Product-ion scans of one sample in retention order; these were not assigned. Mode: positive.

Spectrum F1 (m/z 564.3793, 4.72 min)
564.3818 100
323.9954 12
240.9342 11
313.2410 11
285.0056 9
445.8060 9
176.9458 8
416.2608 8
437.0918 8
522.0395 7

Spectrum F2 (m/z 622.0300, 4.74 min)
622.0297 100
269.9357 12
540.0023 12
455.9851 9
228.9213 5
409.1812 5
477.9797 5
413.9695 5
247.0229 4
338.9447 4

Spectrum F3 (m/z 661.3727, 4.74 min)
629.3464 100
239.1236 91
163.0715 80
207.1001 76
283.1521 65
177.0870 64
315.1732 49
630.3602 49
359.2023 45
598.3237 24

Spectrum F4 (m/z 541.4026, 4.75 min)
117.0896 100
498.4886 35
215.1094 33
123.0828 32
410.9120 30
297.1598 29
101.0954 28
521.1502 27
516.2428 25
270.1458 24

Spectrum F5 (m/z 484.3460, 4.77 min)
101.0590 100
484.3505 59
468.3250 43
467.3266 40
217.1388 32
400.9763 22
350.0680 19
118.0949 19
283.0647 19
399.1338 17

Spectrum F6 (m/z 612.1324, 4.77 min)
612.1300 100
167.0149 47
367.0733 40
610.3339 27
211.0533 27
350.0564 23
152.0602 21
570.1137 18
187.0243 16
571.1222 16

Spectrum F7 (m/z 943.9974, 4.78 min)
943.9848 100
180.0677 28
612.1669 21
867.1909 17
469.0945 16
213.0409 16
869.4674 16
255.0964 16
753.5544 15
886.5086 15

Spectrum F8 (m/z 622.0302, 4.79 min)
622.0295 100
563.3704 7
539.9977 7
413.9761 7
433.9898 6
541.0123 6
507.7833 6
476.0071 5
267.9386 5
245.9539 5

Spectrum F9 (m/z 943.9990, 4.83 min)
943.9970 100
493.0055 32
563.0594 27
554.9246 25
663.9890 21
644.2012 21
308.1394 20
678.1321 20
368.8294 20
372.7991 19

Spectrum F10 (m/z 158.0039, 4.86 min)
158.0021 100
148.0191 43
116.9766 40
106.9896 37
115.9545 25
124.9959 24

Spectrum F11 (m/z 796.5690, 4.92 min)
376.2596 100
421.3174 79
422.3224 24
377.2621 20
423.3168 4
302.1835 3
358.2467 2
292.2029 2
378.2704 2
303.1933 2

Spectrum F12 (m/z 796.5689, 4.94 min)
421.3179 100
376.2597 97
377.2612 23
422.3222 22
378.2660 5
292.2032 4
302.1851 3
398.2420 3
423.3167 3

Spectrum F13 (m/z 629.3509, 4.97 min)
283.1483 100
315.1801 43
207.0999 22
177.0847 21
253.1440 10
297.1544 9
398.2451 8
283.1853 7
282.9906 7
316.1753 7

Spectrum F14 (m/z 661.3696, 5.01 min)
283.1543 100
315.1805 66
207.0963 62
284.1569 52
623.5044 34
145.1223 31
543.0237 30
641.1003 29
115.9558 28
316.1718 28

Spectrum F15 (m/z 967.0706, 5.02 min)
922.0152 100
923.0203 26
789.9923 14
80.9479 9
677.9648 9
176.9583 9
639.3066 9
306.9291 8
453.0644 7
507.0624 7

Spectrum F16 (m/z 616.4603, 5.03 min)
616.4596 100
599.4427 39
291.2206 28
175.1308 28
88.0530 20
518.0200 19
233.1760 17
432.6696 16
177.1429 16
117.0575 15

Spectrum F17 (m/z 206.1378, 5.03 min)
206.1356 100
137.0783 24
186.1093 20
119.0801 17
166.1214 16
187.1550 13

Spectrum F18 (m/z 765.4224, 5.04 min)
283.1495 100
253.1359 68
703.3818 66
207.0962 55
329.1905 55
177.0881 39
627.3351 37
475.2334 36
583.9838 33
611.0986 31

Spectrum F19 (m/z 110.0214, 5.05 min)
87.0048 100
99.0162 54
110.0193 37

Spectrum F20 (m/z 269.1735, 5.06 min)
193.1843 100
115.0751 93
267.2741 83
251.1637 77
82.9472 72
250.9668 71
231.0621 62
132.0002 53
257.9799 53
253.2083 41

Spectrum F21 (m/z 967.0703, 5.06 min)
922.0089 100
924.0201 15
923.0005 12
789.9935 11
598.3696 10
453.9585 7
520.1603 7
921.5851 6
923.1259 5
877.4412 5

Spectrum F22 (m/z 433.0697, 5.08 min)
433.0683 100
202.0294 55
187.0251 42
431.0742 22
394.9519 17
413.0556 16
205.0504 16
228.1232 14
132.0418 14
349.1936 13

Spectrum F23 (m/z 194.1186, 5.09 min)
194.1210 100
135.0422 49
189.0370 41
125.0616 30
133.0764 25
114.9655 13
98.9819 9
191.0312 5

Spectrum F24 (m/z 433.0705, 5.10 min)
433.0706 100
202.0334 89
107.0495 21
131.0572 19
384.8488 19
431.0687 18
167.0157 18
172.9070 15
194.0342 15
328.9049 15

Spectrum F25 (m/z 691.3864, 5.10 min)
283.1526 100
345.1887 63
207.0981 53
177.0872 50
315.1760 45
313.1620 15
316.1819 15
253.1446 13
284.1505 13
178.0884 8

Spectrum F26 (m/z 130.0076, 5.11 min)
130.0063 100
120.0220 26
102.0137 23
86.0148 15

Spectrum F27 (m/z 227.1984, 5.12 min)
227.2016 100
193.1580 30
191.1811 27
167.1468 23
115.9921 22
80.9464 21
97.0992 18
151.1428 8
170.1184 8

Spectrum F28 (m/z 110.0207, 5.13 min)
98.5115 100
110.0192 22
89.5070 19
90.0089 15
87.0037 14
99.5108 12

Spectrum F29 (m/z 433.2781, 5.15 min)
177.0878 100
207.0989 91
283.1428 57
415.2113 39
119.0835 25
417.2223 22
402.2542 17
401.2251 17
325.1967 15
295.1844 13

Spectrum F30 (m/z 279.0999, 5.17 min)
279.0990 100
214.0099 3
197.0812 3
126.1014 3
263.2426 3
191.1032 2
85.0714 2
91.0584 2
257.0111 2
180.9927 2

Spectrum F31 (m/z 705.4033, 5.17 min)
207.0983 100
283.1503 81
177.0871 69
359.2027 66
673.3728 52
674.3762 17
360.2084 11
284.1530 9
208.0990 9
253.1392 8

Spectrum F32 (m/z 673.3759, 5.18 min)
207.0979 100
283.1491 67
359.2049 60
177.0865 57
360.2067 18
208.0979 12
437.1929 10
253.1396 8
178.0883 7
329.1953 7

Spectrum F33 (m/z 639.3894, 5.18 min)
437.1913 100
438.1958 33
572.9843 13
197.1000 9
439.2195 8
293.2122 7
491.0479 7
273.0701 6
334.9891 6
184.0703 6

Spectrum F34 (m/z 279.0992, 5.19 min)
279.0995 100
252.1967 9

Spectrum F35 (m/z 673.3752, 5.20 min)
207.0990 100
283.1495 89
359.2029 82
177.0885 52
673.3719 46
284.1518 23
329.1909 11
437.1816 9
360.2075 8
208.1032 7

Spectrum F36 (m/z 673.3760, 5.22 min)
207.0988 100
359.2078 54
177.0844 41
283.1472 39
315.1780 37
175.1331 28
609.3097 27
233.1751 25
349.2924 23
159.1385 21

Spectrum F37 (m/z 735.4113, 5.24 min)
283.1481 100
207.0980 86
359.2041 72
703.3860 62
177.0879 61
673.3609 37
704.3887 18
329.1892 16
377.2154 15
674.3853 15

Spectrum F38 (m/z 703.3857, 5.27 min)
207.0996 100
177.0900 48
283.1490 46
359.2028 39
703.3814 23
377.2124 18
360.2060 16
233.1699 15
277.2107 10
222.0838 10

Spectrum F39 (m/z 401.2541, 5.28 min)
172.9521 100
233.1767 73
344.8528 71
360.9285 70
354.9296 70
115.0773 63
339.0201 63
341.1003 63
357.0966 60
351.3000 57

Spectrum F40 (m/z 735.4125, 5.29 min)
283.1516 100
359.2024 93
207.0981 77
703.3828 70
177.0862 58
704.3899 32
377.2195 17
673.3614 13
284.1522 13
360.2092 12

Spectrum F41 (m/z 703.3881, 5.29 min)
207.1014 100
283.1525 46
75.0427 45
219.0291 43
284.1486 40
663.0588 34
692.0215 32
359.2022 31
140.1419 27
502.1561 27

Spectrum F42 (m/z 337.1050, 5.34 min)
337.1057 100
320.1142 17
125.1394 17
335.2104 17
313.0634 17
265.1992 15
278.1273 13
280.1501 11
159.0895 11
279.0794 5

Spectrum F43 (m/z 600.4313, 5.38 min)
101.0599 100
600.4352 79
583.3920 24
217.1412 20
369.1678 15
101.0980 10
562.7753 9
519.7964 9
504.1389 8
573.4008 8

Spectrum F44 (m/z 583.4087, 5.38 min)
101.0597 100
217.1366 16
159.1012 13
448.0073 10
506.8244 9
291.1108 9
456.8869 8
580.8032 8
543.0311 8
256.1075 7

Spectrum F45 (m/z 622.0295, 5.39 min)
622.0283 100
451.5019 11
475.9891 8
228.9802 8
539.9986 7
315.9259 6
317.2087 6
549.2468 5
227.9235 5
619.3614 5

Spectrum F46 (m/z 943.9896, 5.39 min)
943.9860 100
259.0713 24
123.0810 22
942.0638 21
648.0569 18
627.4376 17
893.5411 16
293.1079 15
856.5895 15
523.0776 15

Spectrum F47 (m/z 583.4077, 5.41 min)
101.0609 100
217.1410 59
117.0935 47
275.1843 25
309.9306 24
464.2296 22
159.0983 20
351.2218 19
528.3459 19
247.1613 18

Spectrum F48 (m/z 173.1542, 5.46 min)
173.1505 100
131.9281 43
149.9379 38
89.0595 36
132.0031 33
103.0790 29
169.9504 25
150.0125 21
132.9295 21
132.0367 18

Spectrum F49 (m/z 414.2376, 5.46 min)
123.0778 100
249.1796 93
356.2162 89
367.0615 86
95.0106 81
313.2021 78
238.9446 71
357.7913 71
372.2013 70
110.9737 68

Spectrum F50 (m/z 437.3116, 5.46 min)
308.1926 100
392.2554 59
393.2574 43
412.1216 36
437.3085 34
195.1329 25
245.0846 24
283.1876 23
309.2019 19
375.2399 19

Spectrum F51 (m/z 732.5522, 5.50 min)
732.5441 100
131.0681 23
715.5270 19
716.5122 14
218.9069 13
117.0879 12
113.9788 11
305.1964 10
247.1734 9
175.1274 9

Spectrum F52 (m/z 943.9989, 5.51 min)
943.9855 100
609.0026 21
228.1252 20
252.9401 20
375.0761 19
371.1574 18
815.9524 18
680.5745 17
320.9139 16
321.2422 16

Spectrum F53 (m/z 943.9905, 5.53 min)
943.9848 100
523.8630 39
569.3080 38
343.1291 36
941.6547 34
871.1577 32
170.0758 31
616.5414 31
332.1670 27
186.0894 24

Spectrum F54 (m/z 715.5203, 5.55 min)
233.1743 100
175.1328 98
715.5121 62
117.0888 57
291.2156 51
349.2545 26
272.9565 20
407.3036 18
657.4675 18
367.2676 17

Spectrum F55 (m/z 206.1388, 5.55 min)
206.1407 100
80.9471 13

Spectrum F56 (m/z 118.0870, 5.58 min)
118.0869 100
90.9057 11

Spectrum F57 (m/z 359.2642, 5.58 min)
256.2278 100
299.2346 36
113.0355 29
341.2451 28
309.3492 26
88.0412 22
342.2333 22
210.2025 20
203.0987 20
299.3304 20

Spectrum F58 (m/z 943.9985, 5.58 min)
943.9871 100
821.3033 33
352.9848 31
554.8102 27
279.9171 23
351.1593 20
821.1718 19
584.1213 18
667.0789 18
829.9025 16

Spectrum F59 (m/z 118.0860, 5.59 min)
118.0875 100
108.9139 8

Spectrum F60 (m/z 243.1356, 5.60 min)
243.1342 100
193.1567 29
198.2070 23
185.1512 21
208.1862 21
157.9581 21
207.0319 20
224.1627 19
99.0759 4

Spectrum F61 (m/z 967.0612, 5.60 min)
922.0095 100
923.0123 20
226.1030 12
789.9882 10
287.7929 7
372.2437 7
923.0931 7
285.0641 7
454.9288 6
677.9707 6

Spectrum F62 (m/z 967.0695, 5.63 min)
922.0011 100
923.0221 31
623.2017 17
463.0287 16
222.9004 16
677.9684 15
311.1223 14
933.0650 14
342.9143 13
204.1205 13

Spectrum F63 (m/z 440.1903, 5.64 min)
440.1891 100
366.1228 17
168.0120 13
272.1737 12
159.0802 11
296.1559 10
184.0723 8
187.0208 8
316.8620 8
358.1203 8

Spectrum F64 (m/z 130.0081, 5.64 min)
130.0089 100
99.0108 37
88.9517 32
106.9935 31
102.0164 28
83.0575 26
97.0027 25
119.0092 6

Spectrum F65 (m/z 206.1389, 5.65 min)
206.1353 100
187.1777 17
188.1486 15
189.0240 3

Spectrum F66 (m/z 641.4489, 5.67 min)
101.0596 100
217.1409 24
641.4522 22
616.3227 15
275.1760 15
117.0892 14
323.2535 12
450.1476 12
102.0643 11
159.1121 11

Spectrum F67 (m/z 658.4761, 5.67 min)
658.4705 100
101.0653 25
347.2295 20
641.4381 19
599.2599 18
175.1331 14
311.1289 12
431.0674 12
577.3400 11
159.1038 10

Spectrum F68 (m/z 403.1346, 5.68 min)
380.1181 100
357.1163 68
211.9377 64
113.9620 62
122.0674 62
401.2501 58
315.1460 54
398.1293 52
123.1186 52
231.9402 42

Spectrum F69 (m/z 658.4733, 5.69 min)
658.4748 100
101.0578 40
101.0968 31
309.2041 30
419.0151 29
591.2861 27
123.1000 23
263.9215 23
221.1414 22
333.2328 21

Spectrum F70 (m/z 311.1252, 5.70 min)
311.1254 100
242.0911 24
192.1892 22
293.2109 20
86.0287 17
293.1758 16
250.2543 16
285.1057 15
155.1809 14
291.2104 14

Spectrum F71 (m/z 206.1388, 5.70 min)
206.1388 100
206.0573 15
206.0776 11

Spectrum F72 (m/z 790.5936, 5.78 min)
790.5883 100
117.0911 36
773.5435 18
131.0714 14
695.5482 8
175.1328 8
311.1180 8
349.2610 7
465.3414 6
413.2106 6

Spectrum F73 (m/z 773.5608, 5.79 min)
117.0913 100
233.1733 96
291.2162 58
773.5686 54
175.1296 52
465.3383 31
159.1398 26
407.3154 24
349.2557 23
176.1349 21

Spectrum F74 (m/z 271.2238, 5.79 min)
271.2261 100
217.2205 26
191.0884 25
230.0812 24
253.2181 23
111.1143 21
207.2036 19
225.2221 18
143.0466 17
165.1620 13

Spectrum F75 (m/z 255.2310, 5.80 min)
209.1631 100
202.1207 83
97.1012 75
219.2123 67
109.0990 63
151.1492 46
127.0555 45
253.2219 40
191.0791 29

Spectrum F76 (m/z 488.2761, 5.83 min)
207.1004 100
177.0865 78
283.1535 41
239.1315 21
477.2519 16
223.1335 16
315.1785 15
359.2010 14
253.1430 12
221.1407 11

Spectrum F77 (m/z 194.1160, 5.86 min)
194.1167 100
135.0472 25
91.0595 16
119.0889 15
174.9486 11
153.0461 3

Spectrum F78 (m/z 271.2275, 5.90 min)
271.2293 100
97.1026 26
253.2160 25
155.1512 17
111.1206 17
218.1862 14
139.1116 13
194.1998 12
254.2159 11
217.1925 11

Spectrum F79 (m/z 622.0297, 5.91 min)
622.0285 100
558.0173 8
455.9823 8
289.9453 7
248.9308 6
478.0016 5
185.9312 5
268.9827 4
344.9108 4
294.0305 4

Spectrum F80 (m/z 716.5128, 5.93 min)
716.5159 100
101.0587 36
310.3170 13
616.7485 12
611.3945 11
264.0924 11
699.4912 11
578.0839 10
217.1393 10
535.2354 9

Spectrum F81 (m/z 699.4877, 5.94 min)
101.0588 100
217.1424 18
159.1002 12
275.1886 12
253.1481 9
596.9805 8
697.4209 8
102.0625 8
413.9407 7
117.0893 6

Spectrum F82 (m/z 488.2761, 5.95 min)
283.1489 100
177.0876 59
207.0988 30
315.1765 29
253.1436 29
359.2075 27
285.1677 14
239.1257 10
329.1954 9
316.1742 8

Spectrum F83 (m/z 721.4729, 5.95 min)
721.4695 100
393.2771 6
661.4449 4
101.0575 4
352.9282 4
192.0765 4
319.1491 3
346.9095 3
245.8564 3
86.0583 3

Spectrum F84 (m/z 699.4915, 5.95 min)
101.0590 100
159.1004 20
217.1427 19
364.9803 16
431.2655 15
395.8542 14
117.0970 14
175.1308 14
252.1912 13
276.1930 13

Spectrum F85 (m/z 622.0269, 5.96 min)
622.0257 100
329.9622 14
478.0044 8
475.9995 7
250.9205 7
539.9984 6
353.9519 6
375.1424 5
491.1270 5
359.1901 5

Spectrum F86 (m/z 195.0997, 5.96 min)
195.0992 100
177.0904 99
163.0765 87
139.0144 12
164.0817 12
178.0927 12
120.0594 11
172.9901 11
152.0464 11
135.0436 10

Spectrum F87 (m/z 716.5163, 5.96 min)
716.5139 100
293.2140 31
561.1810 27
368.1559 24
379.2081 23
414.1504 20
478.0706 20
531.1366 20
233.1696 19
398.1476 19

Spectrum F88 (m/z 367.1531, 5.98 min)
367.1532 100
365.1324 13
198.9639 12
244.8922 9
365.2743 9
240.0722 9
310.1656 9
343.1637 7
253.1784 7
230.9739 6

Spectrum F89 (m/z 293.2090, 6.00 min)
135.1187 100
161.0926 97
185.1323 93
277.2190 93
250.9638 88
221.1506 77
169.1924 76
235.1773 76
136.0401 75
123.1137 49

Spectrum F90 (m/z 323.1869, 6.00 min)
321.2362 100
136.9891 35
135.0060 22
193.1949 20
85.0998 17
281.2145 17
277.8456 15
286.0155 14
196.0260 14
321.2064 13

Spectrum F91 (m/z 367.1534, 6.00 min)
365.1316 100
365.2696 62
226.9597 58
283.2611 58
332.9061 52
350.1953 52
198.9635 43
265.1764 40
243.8250 19
330.8629 12

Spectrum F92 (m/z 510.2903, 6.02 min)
207.0978 100
283.1527 83
177.0868 63
359.2051 47
253.1386 17
284.1529 13
329.1891 10
208.1012 7
377.2137 6
407.2173 5

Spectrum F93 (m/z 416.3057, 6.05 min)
117.0899 100
233.1757 27
368.7609 23
118.0927 21
146.1134 21
297.2755 21
391.2465 21
398.1224 19
396.0068 19
354.8810 18

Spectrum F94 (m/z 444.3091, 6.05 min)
399.2496 100
299.1650 27
209.1184 22
233.1745 21
239.1274 16
117.0912 15
368.9023 12
159.1186 12
348.8435 12
413.2812 12

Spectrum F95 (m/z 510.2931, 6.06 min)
207.0979 100
177.0883 51
359.1973 35
464.5366 23
196.9517 22
177.1207 19
333.1223 18
145.1033 18
208.0935 16
224.0897 15

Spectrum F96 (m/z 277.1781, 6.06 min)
277.1805 100
87.0452 18
207.1579 11
207.1101 3

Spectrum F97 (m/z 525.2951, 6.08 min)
177.0873 100
207.0981 78
283.1507 71
359.1959 24
491.2754 17
402.2180 16
359.2190 14
371.1932 13
448.3283 13
253.1462 13

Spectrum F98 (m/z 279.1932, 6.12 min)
190.0527 100
263.2354 99
109.0903 76
149.0235 72
125.1302 45
247.1036 45
150.0251 41
225.1765 27
210.2240 9

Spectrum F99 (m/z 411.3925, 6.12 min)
411.3955 100
409.2751 18
119.0884 9
367.1982 9
140.1473 8
227.1234 8
231.0545 8
349.2950 8
297.0539 7
409.4195 7

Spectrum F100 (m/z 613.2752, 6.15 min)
335.1237 100
301.1396 28
336.1284 16
337.1293 12
610.3754 10
337.2431 8
338.2325 8
365.1353 7
571.2833 7
354.7861 7

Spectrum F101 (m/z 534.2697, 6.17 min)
534.2620 100
366.0837 37
256.1203 32
532.3263 31
187.0110 23
323.0978 21
180.0696 20
133.0862 20
442.0901 18
499.2557 17

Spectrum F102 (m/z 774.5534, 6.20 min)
774.5621 100
101.0580 42
757.5350 18
429.9977 15
217.1395 14
547.6437 12
571.0717 12
625.5767 11
469.9659 10
643.2814 10

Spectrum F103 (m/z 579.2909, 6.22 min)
301.1396 100
303.1565 33
302.1450 29
117.0874 25
577.3731 19
371.2228 16
135.0377 15
524.2737 15
269.1438 12
233.1677 12

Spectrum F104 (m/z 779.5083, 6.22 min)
779.5104 100
722.0079 13
366.0248 11
369.1313 10
777.6458 9
447.1025 9
359.2027 8
710.4604 8
719.0568 8
737.0399 8

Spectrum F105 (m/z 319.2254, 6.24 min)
319.2238 100
296.0141 12
277.0064 10
241.9609 9
277.1815 9
275.1487 8
273.2174 2

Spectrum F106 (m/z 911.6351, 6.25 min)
911.6263 100
542.6434 3
501.4932 3
864.2192 3
543.3915 3
357.1472 2
199.0443 2
446.8222 2
891.6841 2
865.2163 2

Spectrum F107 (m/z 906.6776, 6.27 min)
117.0978 100
478.0167 67
117.0863 64
175.1286 62
359.2017 62
892.0146 62
800.0766 55
592.0184 52
829.6718 52
173.1175 50

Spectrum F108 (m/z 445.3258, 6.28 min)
175.1349 100
117.0906 89
146.1118 31
176.1341 31
99.0803 30
166.1291 18
177.0861 17
233.1659 17
264.2668 17
234.1748 16

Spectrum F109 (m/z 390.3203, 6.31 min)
355.2816 100
123.1132 38
266.9960 24
301.1431 22
356.2899 22
189.1622 21
300.2997 19
177.0902 16
151.0699 15
225.0443 15

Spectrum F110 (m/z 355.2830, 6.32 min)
331.3015 100
299.2531 56
295.2710 47
97.1050 44
109.0984 40
156.1474 40
158.9671 39
123.1138 36
97.0458 34
303.2675 34

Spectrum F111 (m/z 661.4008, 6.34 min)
659.4065 100
658.9083 98
89.0597 72
283.1467 70
133.0832 61
493.2523 51
658.4026 50
353.2412 50
243.1554 48
467.8747 47

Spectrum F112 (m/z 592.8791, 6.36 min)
591.3644 100
590.4178 98
239.1801 86
155.0988 65
228.1185 64
120.0894 63
584.8687 60
521.7897 57
297.1783 54
339.2127 53

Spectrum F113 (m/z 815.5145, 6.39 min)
815.5067 100
184.0734 65
101.0610 17
185.0847 12
705.3010 9
218.1434 9
319.2273 8
275.1806 8
427.2480 8
429.2493 8

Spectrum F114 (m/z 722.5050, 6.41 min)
722.5046 100
133.0857 22
705.4933 20
291.2273 19
395.0247 16
542.7888 14
380.3108 14
414.7740 14
231.1092 13
720.3790 12

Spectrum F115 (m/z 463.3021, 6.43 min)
463.3031 100
377.1934 10
445.9455 9
327.1957 7
389.2125 7
323.9616 5
189.0322 4
289.1218 4
379.1369 3
401.1151 3

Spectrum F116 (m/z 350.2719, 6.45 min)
305.2157 100
165.0204 65
306.2073 38
241.2152 29
183.0418 25
107.0886 23
165.0918 19
92.9992 19
305.1271 17
268.0956 17

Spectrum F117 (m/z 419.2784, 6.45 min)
419.2736 100
265.1350 12
239.1463 11
240.1333 11
311.1866 11
371.2596 10
281.2523 9
207.1026 9
385.1865 9
364.1949 8

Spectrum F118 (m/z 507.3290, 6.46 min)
507.3302 100
485.1490 12
324.3291 9
341.0527 8
203.0670 8
176.9572 8
267.2665 8
175.9763 7
335.2408 7
172.9899 7

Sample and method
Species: Homo sapiens
Instrument: maXis
Sample: material: saliva; method: C18 reverse phase, ESI positive, maXis; clinical group: healthy, caries free; dentition stage: Mixed; extract: methanol-water (4:1)
Dataset: Children Saliva
